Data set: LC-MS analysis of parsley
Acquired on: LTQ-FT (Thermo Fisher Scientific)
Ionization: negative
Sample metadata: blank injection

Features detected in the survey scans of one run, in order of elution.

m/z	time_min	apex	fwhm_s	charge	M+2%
957.1380	94.49	8.2e2	54	-	-
355.2859	94.54	1.1e3	105	-	-
345.1500	94.54	1.0e3	21	-	-
529.3026	94.54	8.0e2	30	-	-
334.8692	94.59	1.2e3	54	-	-
945.9435	94.59	8.3e2	142	-	-
526.2207	94.64	3.9e3	18	-	-
794.9502	94.64	3.8e3	454	-	-
381.0583	94.64	1.3e3	21	-	-
480.4656	94.69	3.1e3	18	-	-
442.0300	94.69	1.7e3	18	-	-
716.5943	94.69	1.2e3	126	-	-
650.0298	94.74	4.1e3	53	-	-
480.4572	94.74	3.2e3	56	-	-
736.6967	94.74	2.9e3	89	-	-
442.0219	94.74	2.3e3	62	-	-
1004.5753	94.74	1.4e3	45	-	-
271.2283	94.74	1.1e3	84	-	-
315.7324	94.74	1.0e3	66	-	-
793.5127	94.74	9.7e2	56	1	-
460.4395	94.74	9.6e2	15	-	-
293.1793	94.74	9.5e2	30	-	-
613.9098	94.79	3.5e3	30	-	-
690.6472	94.79	2.8e3	33	-	-
334.8648	94.79	1.7e3	18	-	-
356.4690	94.79	1.6e3	30	-	-
425.0206	94.79	1.1e3	42	-	-
480.4527	94.84	3.3e3	30	-	-
736.6845	94.84	2.6e3	24	-	-
442.0168	94.84	2.3e3	15	-	-
850.0175	94.84	1.9e3	21	-	-
409.2724	94.84	1.9e3	79	-	-
1105.0090	94.84	1.9e3	21	-	-
789.3063	94.84	1.6e3	42	-	-
1004.5573	94.84	1.5e3	21	-	-
310.2392	94.84	1.4e3	24	-	-
408.2686	94.84	1.3e3	33	-	-
920.8472	94.84	1.2e3	30	-	-
1227.7825	94.84	1.1e3	12	-	-
460.4317	94.84	9.2e2	27	-	-
1381.2489	94.89	2.2e3	18	-	-
746.4946	94.89	8.6e2	88	-	-
356.4639	94.94	1.5e3	74	-	-
425.0148	94.94	1.0e3	38	-	-
581.5880	94.99	3.2e3	41	-	-
690.6333	94.99	1.9e3	18	-	-
849.9980	94.99	1.4e3	32	-	-
650.0455	95.04	1.2e3	15	-	-
736.6685	95.09	1.8e3	29	-	-
480.4466	95.14	2.1e3	50	-	-
784.4471	95.14	9.9e2	29	-	-
743.4654	95.19	8.2e2	59	-	-
650.0074	95.28	2.7e3	26	-	-
581.5715	95.28	2.7e3	18	-	-
526.1852	95.28	2.6e3	15	-	-
649.9872	95.28	2.2e3	23	-	-
480.4407	95.28	2.1e3	26	-	-
480.4314	95.28	2.0e3	15	-	-
613.8844	95.28	1.9e3	24	-	-
1104.9787	95.28	1.7e3	15	-	-
381.0410	95.28	9.4e2	29	-	-
408.2687	95.33	1.6e3	32	-	-
334.8633	95.33	1.4e3	23	-	-
502.2937	95.33	1.4e3	32	-	-
293.1795	95.33	8.3e2	73	-	-
327.2544	95.38	9.6e2	140	-	-
613.3964	95.38	9.1e2	170	-	-
367.2857	95.43	2.8e3	26	1	-
442.0313	95.43	1.7e3	29	-	-
271.2282	95.43	1.1e3	79	-	-
995.9404	95.43	8.9e2	56	-	-
409.2959	95.48	1.7e3	18	-	-
356.4783	95.48	1.2e3	38	-	-
285.0290	95.48	9.4e2	79	-	-
581.6287	95.53	2.6e3	18	-	-
526.2364	95.53	2.5e3	26	-	-
650.0533	95.53	2.1e3	23	-	-
480.4759	95.53	1.8e3	29	-	-
613.9415	95.53	1.8e3	15	-	-
736.7219	95.53	1.5e3	44	-	-
517.2257	95.53	1.0e3	398	-	-
521.0948	95.53	8.2e2	140	-	-
559.4556	95.53	8.1e2	114	-	-
502.2837	95.58	1.4e3	67	-	-
334.8593	95.58	1.4e3	41	-	-
249.1499	95.58	1.2e3	21	-	-
409.2829	95.62	1.7e3	29	-	-
881.9474	95.62	8.0e2	79	-	-
613.9209	95.67	3.5e3	41	-	-
480.4617	95.67	3.5e3	38	-	-
552.5295	95.67	3.0e3	35	-	-
442.0263	95.67	2.1e3	35	-	-
850.0308	95.67	2.0e3	130	-	-
356.4747	95.67	1.5e3	62	-	-
569.4061	95.77	8.2e2	146	-	-
480.4472	95.82	3.0e3	32	-	-
736.6779	95.82	2.6e3	18	-	-
552.5172	95.82	2.5e3	32	-	-
442.0130	95.82	2.1e3	53	-	-
526.1947	95.82	1.3e3	38	-	-
